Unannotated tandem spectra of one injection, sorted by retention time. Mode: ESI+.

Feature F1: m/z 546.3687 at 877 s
moz: [57.069, 59.060, 65.038, 71.085, 77.038, 85.101, 93.033, 121.028, 133.028, 135.043, 149.023, 150.026, 163.038, 167.033, 413.265, 414.269, 441.297]
intensity: [22, 9, 26, 30, 15, 7, 18, 13, 6, 8, 100, 8, 9, 9, 32, 8, 6]

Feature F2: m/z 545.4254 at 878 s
moz: [45.033, 51.022, 57.069, 59.060, 64.030, 65.038, 71.085, 77.038, 85.101, 89.059, 92.025, 133.086, 149.023, 150.026, 413.265, 414.269]
intensity: [4, 8, 30, 9, 4, 21, 21, 18, 4, 7, 9, 3, 100, 8, 19, 5]

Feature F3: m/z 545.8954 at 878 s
moz: [57.069, 59.060, 65.038, 71.085, 77.038, 79.054, 85.101, 93.033, 121.028, 133.028, 135.043, 149.024, 150.026, 163.038, 167.033, 413.265, 414.269, 441.297]
intensity: [19, 7, 29, 26, 19, 3, 5, 21, 15, 8, 10, 100, 8, 11, 9, 36, 9, 4]

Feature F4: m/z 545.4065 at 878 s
moz: [45.033, 51.022, 57.069, 59.060, 64.030, 65.038, 71.085, 77.038, 89.059, 92.025, 149.023, 150.026, 413.265, 414.269]
intensity: [3, 10, 27, 8, 5, 23, 19, 21, 5, 12, 100, 9, 23, 5]

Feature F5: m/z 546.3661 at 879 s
moz: [57.069, 59.060, 65.038, 71.085, 77.038, 85.101, 93.033, 121.028, 133.028, 135.044, 149.024, 150.026, 163.038, 167.033, 413.265, 414.269, 441.297]
intensity: [19, 6, 30, 27, 18, 4, 21, 15, 7, 9, 100, 9, 10, 9, 37, 9, 3]

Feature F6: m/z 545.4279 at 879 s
moz: [51.022, 57.069, 59.060, 64.030, 65.038, 71.085, 77.038, 89.059, 92.025, 149.023, 150.026, 413.265, 414.269]
intensity: [10, 27, 8, 5, 23, 19, 21, 4, 11, 100, 9, 23, 5]

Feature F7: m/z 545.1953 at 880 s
moz: [45.033, 51.022, 57.069, 59.060, 64.030, 65.038, 71.085, 77.038, 85.101, 89.059, 92.025, 149.023, 150.026, 413.265, 414.269]
intensity: [3, 9, 28, 8, 5, 22, 20, 20, 3, 4, 10, 100, 8, 21, 5]

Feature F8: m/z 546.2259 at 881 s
moz: [45.033, 51.022, 57.069, 59.060, 64.030, 65.038, 71.085, 77.038, 85.101, 89.059, 92.025, 95.085, 149.023, 150.026, 283.263, 413.265, 414.269, 441.297]
intensity: [4, 9, 35, 11, 4, 20, 26, 19, 5, 6, 10, 4, 100, 7, 5, 18, 4, 4]

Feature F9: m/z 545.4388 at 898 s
moz: [51.022, 57.069, 59.060, 64.030, 65.038, 71.085, 72.089, 77.038, 85.101, 89.059, 92.025, 149.023, 150.026, 441.297, 442.300, 443.303, 455.312, 456.315]
intensity: [7, 77, 6, 4, 13, 86, 4, 16, 31, 4, 8, 100, 8, 86, 24, 4, 58, 16]

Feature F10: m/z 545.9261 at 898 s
moz: [51.022, 57.069, 58.073, 59.060, 64.030, 65.038, 71.085, 72.089, 77.038, 85.101, 89.059, 92.025, 149.023, 150.026, 441.297, 442.300, 455.312, 456.315]
intensity: [8, 77, 4, 6, 4, 14, 85, 4, 17, 32, 5, 9, 100, 8, 80, 22, 63, 17]

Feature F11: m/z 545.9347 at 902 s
moz: [51.022, 57.069, 59.060, 65.038, 71.085, 77.038, 85.101, 89.059, 92.025, 149.023, 150.026, 311.294, 441.297, 442.300, 455.312, 456.316, 469.328, 470.331]
intensity: [7, 73, 6, 13, 74, 16, 31, 6, 9, 100, 8, 5, 34, 9, 49, 13, 16, 5]

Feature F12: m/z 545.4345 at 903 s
moz: [51.022, 57.069, 59.060, 64.030, 65.038, 71.085, 77.038, 85.101, 89.059, 92.025, 149.023, 150.026, 441.297, 442.300, 455.312, 456.316, 469.328, 470.331]
intensity: [8, 72, 6, 4, 13, 70, 17, 32, 5, 9, 100, 8, 22, 6, 29, 8, 26, 7]

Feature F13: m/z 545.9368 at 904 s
moz: [51.022, 57.069, 58.073, 59.060, 65.038, 71.085, 77.038, 85.101, 89.059, 92.025, 149.023, 150.026, 441.297, 442.300, 455.312, 456.316, 469.328, 470.332]
intensity: [6, 77, 3, 7, 11, 74, 14, 35, 4, 7, 100, 8, 16, 4, 22, 6, 30, 8]

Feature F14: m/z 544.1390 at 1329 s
moz: [57.934, 58.065, 59.072, 70.957, 72.937, 93.069, 98.961, 114.948, 121.051, 125.107, 134.096, 136.112, 146.096, 148.112, 189.138, 230.165, 232.181, 286.227]
intensity: [28, 93, 26, 27, 31, 23, 31, 39, 28, 24, 51, 46, 29, 74, 100, 32, 90, 26]

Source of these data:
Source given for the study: Water
Run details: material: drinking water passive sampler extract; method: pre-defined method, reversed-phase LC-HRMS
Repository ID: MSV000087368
